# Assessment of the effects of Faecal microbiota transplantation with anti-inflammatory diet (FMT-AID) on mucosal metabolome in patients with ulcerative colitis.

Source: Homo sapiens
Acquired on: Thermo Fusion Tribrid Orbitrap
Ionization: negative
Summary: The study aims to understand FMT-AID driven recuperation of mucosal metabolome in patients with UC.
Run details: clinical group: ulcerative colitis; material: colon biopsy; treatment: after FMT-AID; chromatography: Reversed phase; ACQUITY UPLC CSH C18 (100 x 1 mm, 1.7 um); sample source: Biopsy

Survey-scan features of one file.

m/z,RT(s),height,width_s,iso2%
91.013,486,4.3e4,16,-
385.162,486,3.4e4,9,-
217.108,486,3.0e4,9,-
237.077,486,1.3e4,14,-
259.010,486,1.1e4,28,-
248.073,486,8.0e3,21,-
116.942,486,7.3e3,41,-
130.947,486,7.2e3,20,-
115.934,486,5.5e3,11,-
163.040,487,4.9e4,115,-
468.247,487,4.5e4,9,-
828.401,487,1.9e4,9,-
200.093,487,1.3e4,122,-
390.874,487,1.1e4,218,-
131.947,487,1.0e4,78,-
297.036,487,9.1e3,34,-
261.135,489,9.3e4,9,-
360.130,489,8.1e4,9,-
387.166,489,4.7e4,9,-
509.197,489,2.8e4,7,-
303.139,489,2.2e4,7,-
374.176,489,2.1e4,7,-
261.015,489,1.7e4,9,-
487.241,489,1.3e4,7,-
317.114,489,1.2e4,18,-
385.151,489,8.3e3,9,-
330.899,489,8.1e3,80,-
231.553,489,5.9e3,12,-
240.057,489,5.5e3,12,-
378.919,491,7.1e4,170,-
369.219,491,5.9e4,7,-
279.042,491,3.9e4,12,-
184.044,491,3.1e4,16,-
396.052,491,1.4e4,7,-
262.912,491,1.3e4,73,-
265.072,491,9.9e3,9,-
263.150,491,9.8e3,9,-
326.904,491,9.6e3,167,-
202.091,493,2.1e4,7,-
328.904,493,2.0e4,170,-
